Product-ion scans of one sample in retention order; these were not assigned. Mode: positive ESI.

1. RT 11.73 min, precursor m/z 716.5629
146.1192 [47], 230.1523 [31], 237.1565 [28], 293.1381 [30], 474.3710 [53], 547.3201 [38], 556.5233 [38], 573.4002 [28], 620.7392 [31], 659.4359 [34], 712.6020 [100], 713.3699 [28], 713.4670 [76], 713.6187 [89], 714.3743 [60], 714.5757 [33], 714.6162 [29], 716.5666 [90].

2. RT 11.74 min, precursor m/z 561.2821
434.2344 [7], 435.2537 [8], 461.1972 [7], 473.1963 [8], 475.2122 [13], 476.2220 [12], 477.2262 [14], 490.2371 [8], 503.2064 [8], 504.2518 [16], 516.2503 [6], 517.2544 [6], 532.2451 [29], 533.2523 [13], 535.2683 [7], 559.3814 [9], 559.4222 [7], 561.2858 [100].

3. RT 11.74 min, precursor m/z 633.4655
145.0287 [7], 177.0529 [18], 230.1070 [3], 243.1261 [3], 269.1532 [4], 460.2286 [5], 461.2446 [6], 533.2499 [3], 534.2618 [3], 534.2890 [3], 561.2853 [27], 562.2929 [11], 563.2997 [6], 577.4583 [6], 617.4419 [5], 631.4368 [6], 631.4894 [3], 633.4697 [100].

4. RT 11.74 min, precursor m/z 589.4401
142.0591 [6], 191.1781 [4], 193.0471 [7], 194.0467 [3], 211.0632 [5], 309.1322 [6], 359.2812 [4], 399.2900 [5], 441.3210 [5], 463.2976 [13], 479.2639 [8], 481.2734 [10], 495.3217 [4], 535.3284 [5], 577.2166 [4], 586.5958 [4], 587.4336 [10], 589.4443 [100].

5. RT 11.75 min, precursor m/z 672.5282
60.9505 [16], 121.0675 [23], 133.0859 [16], 185.1167 [18], 221.1455 [16], 279.0853 [16], 287.1399 [25], 369.2087 [16], 377.2368 [17], 382.2247 [23], 383.2418 [16], 529.3642 [18], 654.5501 [17], 655.5111 [17], 656.5195 [30], 670.5087 [23], 670.6313 [58], 672.5372 [100].

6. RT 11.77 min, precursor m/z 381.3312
381.3337 [100].

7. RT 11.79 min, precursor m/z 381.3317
205.1063 [6], 292.1797 [6], 381.3343 [100].

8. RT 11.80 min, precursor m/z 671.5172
107.0816 [8], 133.0847 [14], 239.0875 [9], 283.2068 [8], 308.1827 [7], 321.2091 [8], 335.2171 [12], 337.2338 [9], 340.2145 [11], 512.3513 [9], 654.6017 [10], 655.6135 [8], 656.5022 [8], 668.4578 [11], 668.6194 [19], 669.5214 [9], 669.6149 [8], 671.5222 [100].

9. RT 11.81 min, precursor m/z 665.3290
151.0401 [7], 167.0729 [7], 263.1614 [9], 339.3149 [9], 352.2820 [12], 459.2132 [9], 542.3799 [7], 549.2872 [14], 559.2713 [41], 560.2715 [50], 587.2643 [22], 588.2761 [11], 619.2892 [25], 620.2892 [21], 662.4692 [10], 663.4905 [11], 663.5537 [9], 665.3345 [100].

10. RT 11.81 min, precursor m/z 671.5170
177.1060 [10], 210.0755 [7], 238.0819 [7], 294.1306 [8], 300.0542 [7], 335.2195 [9], 419.7332 [7], 429.0968 [7], 430.0841 [8], 493.5437 [12], 529.3793 [7], 652.6374 [7], 668.3287 [8], 668.3955 [7], 668.6170 [14], 669.3525 [7], 669.6190 [7], 671.5224 [100].

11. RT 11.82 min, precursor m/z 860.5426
264.2466 [9], 321.1360 [13], 332.1858 [13], 333.1977 [14], 360.1827 [13], 361.1760 [7], 378.1873 [16], 379.1874 [18], 403.2695 [8], 609.3742 [9], 748.4167 [10], 800.5177 [12], 856.6793 [8], 857.5585 [12], 858.1938 [7], 858.5320 [26], 858.6022 [8], 860.5513 [100].

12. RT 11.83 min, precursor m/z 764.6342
162.1127 [5], 236.1498 [16], 438.3856 [5], 481.3681 [5], 482.3834 [8], 483.3869 [6], 498.3784 [8], 499.3796 [6], 500.3929 [55], 501.3982 [12], 502.4046 [9], 648.4540 [5], 760.5779 [8], 761.4957 [5], 761.5799 [10], 762.4849 [5], 762.6192 [32], 764.6384 [100].

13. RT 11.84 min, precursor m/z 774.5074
236.1478 [10], 249.1138 [15], 254.1008 [9], 277.1034 [18], 288.1669 [15], 296.1223 [10], 335.1711 [9], 520.2871 [10], 524.3478 [9], 602.3739 [15], 636.5023 [10], 637.4989 [9], 662.3914 [22], 714.5084 [25], 772.4968 [30], 772.5764 [10], 772.6223 [16], 774.5103 [100].

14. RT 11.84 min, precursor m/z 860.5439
314.1760 [15], 321.1335 [20], 361.1883 [12], 378.1906 [12], 405.1927 [10], 414.2626 [11], 418.1862 [13], 434.2648 [9], 442.2981 [10], 626.3928 [10], 749.4245 [10], 798.5059 [14], 799.5017 [12], 800.5428 [18], 856.6281 [14], 858.5253 [34], 858.6155 [15], 860.5470 [100].

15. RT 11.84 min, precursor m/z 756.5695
181.0508 [14], 184.0779 [16], 236.1474 [46], 411.2001 [13], 474.3907 [12], 478.3512 [20], 480.3862 [13], 496.3615 [58], 497.3662 [25], 498.3813 [14], 517.4031 [13], 535.3250 [11], 647.4525 [14], 648.4531 [27], 671.5175 [12], 735.5972 [20], 754.6140 [18], 756.5738 [100].

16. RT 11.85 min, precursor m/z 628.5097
102.9548 [26], 121.0651 [38], 133.0823 [28], 142.0630 [29], 165.0972 [24], 171.0968 [25], 180.1041 [26], 284.1445 [27], 359.2114 [33], 485.3406 [53], 486.2863 [25], 486.3530 [33], 611.4945 [26], 612.4847 [26], 615.3242 [25], 625.3974 [35], 626.4351 [36], 628.5136 [100].

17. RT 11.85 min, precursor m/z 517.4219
145.0466 [14], 149.0953 [17], 163.0377 [100], 181.0475 [59], 181.1218 [19], 191.1023 [17], 208.1336 [20], 250.1448 [40], 296.1475 [26], 297.1570 [17], 319.2478 [14], 323.2935 [18], 330.2179 [13], 394.6729 [13], 408.2691 [18], 515.3552 [29], 515.4106 [14], 517.4152 [29].

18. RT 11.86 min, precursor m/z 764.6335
236.1483 [28], 266.1477 [5], 325.1195 [6], 482.3807 [7], 483.3864 [5], 498.3785 [11], 500.3939 [59], 500.8891 [6], 501.3209 [5], 501.3943 [23], 502.4046 [15], 648.4453 [7], 760.5841 [9], 761.5135 [8], 761.5721 [10], 762.5439 [5], 762.6218 [40], 764.6350 [100].

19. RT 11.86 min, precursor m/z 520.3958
135.1144 [9], 148.0776 [6], 149.0953 [5], 163.0397 [16], 164.0405 [8], 181.0485 [21], 188.1107 [5], 191.1061 [12], 208.1359 [17], 250.1413 [37], 251.1481 [8], 271.1526 [6], 278.1359 [15], 296.1474 [21], 473.3997 [6], 517.3636 [16], 517.4145 [6], 520.3987 [100].

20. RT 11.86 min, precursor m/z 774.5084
270.1433 [7], 277.1066 [12], 288.1560 [19], 295.1195 [23], 296.1177 [8], 311.2590 [8], 334.1656 [18], 434.2949 [7], 519.2848 [8], 543.3297 [8], 602.3744 [11], 712.4716 [9], 714.4919 [14], 715.4893 [9], 771.6087 [10], 772.4992 [30], 772.6080 [12], 774.5106 [100].

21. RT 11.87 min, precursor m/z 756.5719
235.0596 [7], 236.1481 [40], 238.1546 [11], 331.0604 [7], 334.1661 [9], 437.4158 [7], 478.3522 [10], 479.3618 [10], 496.3589 [59], 497.3618 [19], 498.3720 [7], 647.4514 [11], 734.6127 [8], 752.5917 [11], 753.5491 [7], 754.6326 [7], 754.7149 [7], 756.5769 [100].

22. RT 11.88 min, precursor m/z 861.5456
149.0612 [20], 163.1120 [33], 415.1743 [75], 416.1780 [27], 471.2368 [98], 472.2372 [27], 527.3007 [100], 528.3024 [52], 563.2226 [21], 637.2979 [36], 638.3044 [24], 675.3488 [21], 693.3628 [65], 694.3651 [41], 731.4158 [33], 749.4221 [63], 750.4276 [35], 861.5486 [20].

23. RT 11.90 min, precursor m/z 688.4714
205.0863 [30], 223.0985 [9], 233.0815 [22], 234.0815 [12], 251.0910 [100], 252.1000 [18], 269.1021 [13], 325.1645 [29], 519.2935 [20], 520.3013 [7], 575.3370 [7], 576.3537 [12], 579.3060 [9], 628.4515 [7], 631.4160 [28], 632.4136 [11], 686.4584 [15], 688.4728 [59].

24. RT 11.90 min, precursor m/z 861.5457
163.1118 [30], 219.1741 [13], 415.1757 [100], 416.1803 [22], 471.2392 [72], 472.2419 [31], 527.3016 [82], 528.3047 [28], 563.2271 [17], 583.3648 [13], 619.2920 [12], 637.3000 [14], 675.3525 [21], 693.3624 [37], 694.3653 [16], 731.4116 [16], 749.4237 [33], 750.4309 [19].

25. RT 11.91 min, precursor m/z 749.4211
150.0665 [23], 163.1093 [57], 163.1466 [28], 236.1499 [73], 238.2325 [21], 415.1757 [52], 456.3716 [49], 471.2463 [24], 474.3796 [100], 475.3845 [37], 512.3600 [50], 513.3568 [22], 527.3001 [65], 693.3657 [35], 746.4977 [23], 746.5978 [41], 747.5097 [21], 747.6042 [38].

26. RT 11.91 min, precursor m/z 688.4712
187.0746 [11], 205.0851 [25], 223.0950 [12], 233.0802 [23], 251.0912 [100], 252.0946 [9], 269.1011 [19], 325.1651 [11], 347.1425 [7], 407.1660 [7], 464.2207 [7], 519.2965 [15], 520.2979 [14], 576.3491 [9], 579.3124 [9], 631.4185 [19], 686.4596 [12], 688.4770 [38].

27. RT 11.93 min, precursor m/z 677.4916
142.0641 [5], 156.0727 [4], 215.0889 [4], 293.1734 [6], 295.1381 [6], 366.3085 [4], 421.2564 [5], 477.3190 [4], 478.3191 [4], 478.7946 [4], 494.5230 [4], 503.2419 [4], 549.2836 [4], 593.2761 [21], 594.2754 [5], 674.4517 [20], 675.4695 [12], 677.4971 [100].

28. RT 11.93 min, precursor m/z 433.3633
157.0906 [7], 159.1171 [5], 179.1045 [7], 363.1595 [9], 431.3216 [6], 433.3661 [100].

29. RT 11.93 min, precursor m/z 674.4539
133.0994 [17], 208.1329 [19], 233.0813 [29], 293.1772 [17], 294.1353 [18], 335.2090 [22], 411.1764 [25], 421.2586 [18], 441.2309 [20], 477.3175 [29], 530.3820 [17], 670.6292 [18], 671.4274 [22], 671.5229 [100], 672.4487 [21], 672.5259 [51], 672.6100 [19], 674.4628 [60].

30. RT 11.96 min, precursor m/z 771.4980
214.1564 [22], 288.1640 [33], 290.1776 [24], 306.1685 [46], 332.1500 [24], 334.1631 [86], 459.2666 [23], 474.3789 [35], 491.2548 [24], 492.2688 [22], 602.3716 [75], 603.3704 [21], 712.4769 [33], 714.4925 [100], 715.4917 [35], 767.6437 [21], 769.5215 [53], 771.5043 [80].

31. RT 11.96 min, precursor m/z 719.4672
111.1181 [11], 151.0611 [6], 236.1484 [8], 267.0974 [6], 301.2375 [8], 379.3059 [13], 460.4035 [7], 549.3334 [6], 551.3288 [12], 607.3556 [7], 607.4276 [9], 715.4924 [7], 715.5440 [15], 716.0216 [9], 716.5502 [15], 717.5114 [8], 717.6205 [9], 719.4757 [100].

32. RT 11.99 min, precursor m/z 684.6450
216.1402 [22], 233.0830 [27], 251.0896 [36], 262.1444 [25], 269.1026 [21], 290.1361 [29], 308.1463 [28], 325.1639 [100], 364.2079 [21], 516.3323 [46], 517.3326 [23], 576.3534 [32], 609.4280 [27], 628.4553 [59], 629.4519 [30], 681.3411 [23], 682.5900 [22], 684.6464 [62].

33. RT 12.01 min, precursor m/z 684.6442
234.1503 [38], 244.1311 [25], 251.0913 [32], 262.1498 [27], 264.2674 [32], 269.1021 [44], 280.1546 [22], 282.2761 [65], 283.2798 [24], 290.1375 [35], 300.2839 [37], 308.1473 [40], 404.2037 [23], 516.3258 [35], 574.3352 [33], 576.3524 [39], 628.4554 [95], 684.6495 [100].

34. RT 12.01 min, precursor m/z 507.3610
257.2521 [7], 395.2400 [5], 463.8121 [7], 466.0592 [8], 491.4510 [6], 505.3629 [9], 505.4195 [14], 507.3655 [100].

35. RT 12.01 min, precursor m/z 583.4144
133.0629 [6], 151.0754 [18], 161.0594 [16], 179.0703 [29], 189.0553 [14], 197.0824 [24], 207.0677 [19], 225.0752 [100], 226.0833 [12], 243.0881 [7], 281.1361 [26], 299.1482 [20], 337.2056 [10], 338.2058 [8], 411.2740 [24], 412.2798 [8], 441.3158 [6], 467.3306 [10].

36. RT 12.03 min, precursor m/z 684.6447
234.1475 [15], 244.1335 [24], 251.0901 [13], 262.1398 [24], 264.2650 [19], 282.2803 [53], 290.1373 [19], 300.2925 [20], 308.1464 [24], 462.2090 [11], 474.3793 [11], 516.3284 [25], 628.4542 [27], 629.4593 [14], 666.6349 [23], 667.6448 [13], 682.5983 [21], 684.6505 [100].

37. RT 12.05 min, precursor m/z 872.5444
110.0620 [7], 238.1807 [8], 280.1677 [9], 317.1860 [9], 344.1894 [7], 354.1714 [8], 372.1806 [9], 390.1869 [13], 640.3831 [9], 700.3978 [10], 701.4113 [13], 810.5968 [8], 812.5267 [21], 813.5281 [10], 813.5530 [13], 815.5503 [7], 870.5881 [8], 872.5481 [100].

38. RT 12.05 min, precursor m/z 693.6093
205.0876 [9], 207.1028 [6], 233.0837 [27], 234.0885 [4], 251.0913 [55], 252.0977 [4], 307.1498 [5], 325.1646 [10], 352.2851 [11], 353.2889 [7], 380.3146 [8], 406.2194 [4], 407.1746 [6], 408.1910 [4], 690.4819 [13], 691.4407 [100], 691.5119 [23], 693.6163 [27].

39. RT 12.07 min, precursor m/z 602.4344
133.0636 [7], 161.0603 [26], 179.0715 [27], 189.0545 [15], 207.0663 [58], 225.0757 [100], 226.0781 [8], 299.1487 [8], 321.1307 [17], 411.2742 [9], 433.2567 [40], 434.2581 [6], 490.3138 [12], 493.2800 [14], 545.3810 [43], 546.3820 [9], 600.4221 [10], 602.4393 [42].

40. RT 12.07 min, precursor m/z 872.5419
298.1755 [9], 308.1641 [7], 319.1667 [7], 326.1767 [15], 344.1852 [10], 345.1886 [8], 354.1705 [13], 372.1769 [15], 390.1882 [9], 392.1945 [7], 446.2525 [7], 701.4050 [8], 812.5168 [9], 813.5319 [8], 814.5496 [7], 869.6292 [7], 870.7059 [8], 872.5471 [100].

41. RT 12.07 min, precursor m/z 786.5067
236.1506 [9], 237.1565 [8], 272.1647 [15], 300.1646 [10], 323.1580 [8], 346.1667 [26], 347.1654 [10], 364.1717 [16], 531.2944 [8], 638.5087 [8], 640.5028 [8], 666.4720 [9], 667.4773 [10], 726.4760 [13], 727.5235 [12], 782.5148 [8], 784.5867 [8], 786.5121 [100].

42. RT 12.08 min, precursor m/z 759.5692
184.0740 [20], 236.1501 [41], 237.1544 [10], 418.2724 [10], 482.3823 [21], 496.3591 [24], 497.3789 [10], 498.3792 [23], 499.3849 [9], 500.3932 [71], 528.3994 [10], 647.4479 [18], 648.4530 [12], 649.4518 [8], 656.5092 [10], 756.5765 [49], 757.5759 [35], 759.5732 [100].

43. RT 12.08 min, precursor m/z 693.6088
189.0916 [7], 193.0830 [8], 205.0855 [17], 223.0930 [6], 233.0818 [18], 251.0912 [49], 252.0954 [8], 269.1013 [6], 352.2822 [9], 380.3131 [6], 631.4262 [6], 632.4260 [9], 633.4437 [6], 689.4832 [6], 690.4835 [14], 691.4401 [100], 691.5117 [29], 693.6141 [23].

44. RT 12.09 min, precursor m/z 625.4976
121.1025 [6], 163.1523 [7], 257.2207 [8], 281.1365 [7], 298.2372 [7], 311.2956 [23], 312.2957 [6], 316.2505 [8], 340.3458 [8], 359.2148 [6], 411.2747 [12], 477.4313 [6], 622.3227 [12], 622.5473 [6], 623.3433 [6], 623.3779 [10], 623.4853 [88], 625.5015 [100].

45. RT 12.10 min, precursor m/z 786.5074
254.1506 [7], 272.1671 [5], 283.1466 [5], 300.1570 [6], 301.1596 [4], 318.1647 [12], 346.1649 [21], 364.1752 [6], 393.1385 [4], 554.3568 [5], 593.2841 [4], 614.3627 [7], 726.4916 [13], 727.5037 [9], 783.5778 [8], 783.6631 [5], 784.5962 [7], 786.5116 [100].

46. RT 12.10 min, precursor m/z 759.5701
162.1125 [7], 236.1482 [34], 435.3390 [7], 478.3482 [11], 480.3707 [12], 482.3870 [7], 496.3605 [19], 497.3690 [9], 498.3790 [25], 499.3784 [7], 500.3909 [41], 535.3323 [7], 647.4465 [20], 648.4531 [12], 672.5049 [8], 756.5778 [16], 757.5790 [31], 759.5765 [100].

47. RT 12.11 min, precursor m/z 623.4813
125.0949 [6], 149.1337 [13], 163.1490 [6], 177.1673 [7], 181.1548 [7], 199.1685 [7], 247.2395 [25], 248.2465 [6], 265.2523 [29], 266.2536 [21], 311.2938 [76], 312.2996 [9], 338.3487 [6], 340.3623 [6], 621.3095 [12], 621.3787 [9], 621.5736 [7], 623.4849 [100].

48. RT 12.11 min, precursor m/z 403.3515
146.0927 [7], 280.2646 [5], 283.2627 [11], 400.3928 [6], 401.3510 [6], 401.3908 [9], 403.3537 [100].

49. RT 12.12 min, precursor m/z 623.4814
121.0991 [4], 136.1180 [4], 139.1080 [6], 149.1354 [5], 163.1474 [4], 167.0779 [3], 247.2390 [9], 248.2491 [8], 265.2531 [19], 266.2524 [11], 311.2943 [60], 312.2977 [22], 523.1642 [3], 604.5787 [3], 620.4548 [4], 621.3118 [11], 621.5760 [6], 623.4847 [100].

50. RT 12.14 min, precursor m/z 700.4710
131.0830 [6], 246.1484 [7], 256.1356 [12], 274.1419 [10], 275.1262 [6], 275.1523 [6], 292.1516 [7], 302.1362 [16], 317.1660 [7], 320.1484 [28], 416.2056 [13], 528.3307 [18], 529.3333 [6], 588.3544 [6], 589.3469 [6], 640.4485 [25], 641.4573 [9], 700.4744 [100].

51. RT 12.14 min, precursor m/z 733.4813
144.1006 [10], 236.1494 [57], 279.0833 [8], 383.2074 [7], 456.3702 [14], 457.3655 [7], 472.3651 [13], 474.3779 [100], 475.3806 [16], 480.3662 [17], 498.3744 [45], 499.3779 [14], 500.3933 [11], 561.3423 [8], 730.5172 [8], 730.5473 [6], 731.5197 [11], 733.4845 [49].

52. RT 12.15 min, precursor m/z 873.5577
308.1598 [10], 326.1709 [27], 327.1785 [12], 332.1556 [11], 336.1530 [10], 344.1844 [18], 345.1941 [13], 372.1811 [19], 373.1837 [12], 446.2660 [10], 507.3077 [18], 580.3575 [10], 692.4918 [10], 752.5455 [10], 812.5216 [28], 813.5405 [32], 871.7262 [11], 873.5655 [100].

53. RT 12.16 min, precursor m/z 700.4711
165.0521 [3], 228.1377 [4], 246.1511 [6], 256.1339 [8], 274.1418 [12], 292.1549 [8], 302.1379 [11], 317.1767 [4], 320.1490 [29], 321.1534 [7], 416.2071 [6], 528.3276 [19], 529.3323 [3], 588.3514 [12], 589.3462 [3], 640.4547 [20], 641.4556 [7], 700.4760 [100].

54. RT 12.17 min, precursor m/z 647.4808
180.0989 [11], 189.0937 [7], 278.2252 [7], 603.4802 [4], 643.3359 [4], 644.4791 [7], 645.4296 [6], 645.4956 [21], 647.4821 [100].

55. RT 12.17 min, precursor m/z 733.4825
144.1003 [9], 162.1111 [7], 236.1495 [73], 279.0837 [6], 412.3745 [6], 456.3686 [20], 474.3791 [100], 475.3815 [22], 480.3662 [13], 481.3649 [6], 498.3757 [33], 500.3940 [11], 502.4093 [8], 561.3458 [7], 621.3575 [8], 730.5266 [10], 731.5047 [10], 733.4840 [38].

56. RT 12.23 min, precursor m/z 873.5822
218.1212 [8], 326.1763 [11], 372.1819 [23], 373.1888 [7], 377.2289 [6], 390.1898 [21], 505.3173 [6], 575.3193 [8], 612.9741 [8], 679.4529 [8], 792.5737 [9], 813.5511 [9], 818.6848 [8], 870.5562 [14], 871.1213 [15], 871.5977 [8], 871.7134 [12], 873.5946 [100].

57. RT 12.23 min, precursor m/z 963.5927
207.0822 [6], 311.2871 [4], 338.2714 [4], 398.2556 [4], 490.1893 [6], 519.3511 [5], 520.3731 [9], 522.3757 [5], 536.2593 [5], 683.3715 [7], 797.5291 [7], 801.5367 [4], 941.5903 [4], 959.6192 [8], 960.5070 [4], 960.6223 [11], 961.6077 [6], 963.6054 [100].

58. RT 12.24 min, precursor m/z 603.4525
171.1023 [12], 179.0675 [6], 207.0682 [8], 225.0740 [13], 253.2236 [7], 275.1291 [8], 337.1930 [7], 474.3252 [6], 488.2982 [10], 490.3170 [15], 503.3330 [6], 521.4062 [8], 527.3956 [6], 545.3828 [6], 600.4183 [15], 601.4213 [9], 601.4673 [35], 603.4565 [100].

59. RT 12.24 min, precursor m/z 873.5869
71.9612 [8], 108.0887 [9], 117.0873 [10], 244.1567 [8], 327.1758 [7], 377.2431 [9], 447.2957 [6], 705.4584 [6], 737.5083 [5], 871.1413 [11], 871.5463 [10], 871.6260 [20], 871.7176 [11], 871.7794 [11], 873.5907 [100].

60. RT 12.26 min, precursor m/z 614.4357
145.1049 [2], 165.0840 [2], 316.1108 [3], 372.1775 [6], 374.1930 [2], 390.1880 [7], 410.7525 [2], 447.2725 [2], 502.3158 [18], 503.3144 [9], 504.3155 [2], 558.3713 [7], 559.3989 [3], 611.5166 [4], 611.6284 [2], 612.4468 [2], 612.5000 [3], 614.4391 [100].

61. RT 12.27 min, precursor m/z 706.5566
209.0787 [9], 236.1483 [42], 279.0825 [11], 297.0914 [12], 366.2946 [9], 409.2240 [10], 428.3330 [14], 446.3458 [25], 456.3638 [12], 472.3590 [14], 474.3789 [30], 475.3874 [16], 478.3567 [15], 496.3623 [9], 702.4838 [9], 703.4998 [12], 704.4864 [11], 706.5601 [100].

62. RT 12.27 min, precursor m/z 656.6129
129.0983 [8], 137.0937 [8], 185.1356 [8], 214.1571 [11], 335.2264 [6], 375.2037 [5], 430.1389 [6], 453.8351 [9], 474.3809 [7], 573.4377 [14], 612.6337 [8], 653.4387 [7], 653.5185 [5], 653.5681 [6], 654.4993 [12], 656.6210 [100].

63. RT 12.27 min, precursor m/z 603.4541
111.0472 [7], 315.2203 [8], 418.3449 [9], 490.3195 [7], 584.4818 [6], 594.9627 [9], 600.4321 [12], 601.3715 [6], 601.4546 [14], 603.4558 [100].

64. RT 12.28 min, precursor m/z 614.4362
372.1681 [3], 390.1895 [14], 391.1913 [3], 428.2404 [2], 446.2507 [2], 447.2498 [2], 502.3137 [38], 503.3146 [14], 504.3214 [2], 558.3739 [2], 612.5230 [2], 614.4379 [100].

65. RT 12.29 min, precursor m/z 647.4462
279.0858 [2], 297.1007 [3], 311.0684 [2], 362.2115 [2], 405.1886 [5], 423.1966 [8], 424.2115 [3], 497.1211 [2], 517.3089 [3], 519.3134 [2], 535.3231 [14], 536.3250 [7], 644.4892 [3], 644.5399 [3], 645.4064 [2], 645.4828 [3], 645.7955 [2], 647.4481 [100].

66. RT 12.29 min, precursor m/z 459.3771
109.1008 [6], 125.1361 [6], 269.2517 [6], 440.4083 [7], 456.3441 [11], 457.3422 [9], 459.3811 [100].

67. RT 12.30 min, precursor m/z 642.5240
181.0535 [23], 235.1661 [20], 236.1567 [31], 253.0701 [45], 280.2288 [26], 288.2469 [22], 298.2394 [39], 316.2509 [63], 317.2050 [25], 383.1980 [28], 383.2742 [22], 423.1973 [47], 501.2953 [22], 535.3217 [65], 624.5171 [27], 639.4661 [48], 640.4556 [45], 642.5300 [100].

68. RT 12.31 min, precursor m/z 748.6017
136.0638 [12], 184.0715 [9], 236.1485 [16], 456.3721 [10], 470.3683 [9], 471.3822 [8], 474.3770 [15], 475.3747 [9], 488.3945 [11], 500.3846 [10], 539.3518 [9], 736.6074 [10], 745.4966 [12], 745.5541 [11], 745.6246 [9], 746.4857 [8], 746.5870 [13], 748.6055 [100].

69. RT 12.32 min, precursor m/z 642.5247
170.0863 [33], 209.0804 [31], 227.0995 [35], 253.0675 [54], 271.0809 [100], 280.2310 [53], 282.2501 [34], 298.2447 [63], 316.2556 [40], 365.2026 [31], 386.2980 [34], 405.1917 [46], 535.3264 [86], 621.5757 [40], 625.5140 [38], 639.4698 [87], 639.5231 [46], 640.4587 [54].

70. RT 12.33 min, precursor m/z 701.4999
236.1499 [25], 256.1298 [11], 363.2655 [10], 376.1795 [12], 446.3476 [27], 459.3185 [23], 475.3854 [12], 488.2973 [11], 496.3668 [12], 528.3279 [12], 588.3423 [11], 589.3821 [22], 590.3904 [12], 641.4591 [11], 698.5670 [13], 699.4982 [13], 699.5756 [14], 701.5071 [100].

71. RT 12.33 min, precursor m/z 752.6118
207.0650 [13], 236.1505 [29], 253.0722 [17], 254.0739 [12], 383.2115 [14], 474.3778 [25], 488.3990 [19], 495.3278 [22], 500.3926 [13], 514.3763 [14], 734.6128 [11], 737.6157 [10], 748.6105 [37], 749.5073 [13], 749.6072 [25], 750.5298 [14], 750.6123 [23], 752.6140 [100].

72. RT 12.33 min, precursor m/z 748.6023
146.1240 [10], 221.0920 [8], 236.1492 [18], 237.1434 [8], 249.1762 [8], 316.1571 [8], 456.3629 [8], 470.3813 [8], 474.3836 [24], 475.3839 [15], 488.3926 [10], 500.3962 [9], 501.3910 [8], 624.5870 [11], 745.4891 [11], 746.5120 [8], 746.5707 [19], 748.6058 [100].

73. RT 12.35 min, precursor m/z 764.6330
144.1005 [8], 162.1087 [5], 200.1339 [6], 236.1485 [41], 237.1498 [6], 482.3828 [14], 483.3896 [10], 498.3770 [29], 499.3803 [15], 500.3960 [86], 501.3973 [34], 502.4087 [14], 648.4450 [5], 649.4633 [7], 760.5836 [19], 761.5746 [15], 762.6182 [65], 764.6382 [100].

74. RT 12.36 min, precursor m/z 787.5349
236.1484 [16], 290.1535 [10], 305.1521 [11], 346.1732 [9], 441.2690 [9], 470.3454 [10], 500.3850 [9], 528.3864 [10], 529.3877 [11], 593.4216 [10], 675.4308 [9], 698.5242 [9], 705.5511 [11], 727.5201 [17], 728.5304 [11], 784.5828 [11], 785.5385 [13], 787.5370 [100].

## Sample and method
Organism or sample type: Cyanobacteria
Acquired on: maXis
Preparation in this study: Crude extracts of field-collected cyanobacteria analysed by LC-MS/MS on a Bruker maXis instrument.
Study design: A crude extract library of field-collected marine cyanobacteria from Panama and the Red Sea, profiled by LC-MS/MS for natural product discovery. Each run is a different field collection, with no designed comparison between groups.
Method: maXis LC-MS/MS
Material: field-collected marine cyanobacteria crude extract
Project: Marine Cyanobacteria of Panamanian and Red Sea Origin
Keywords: cyanobacteria
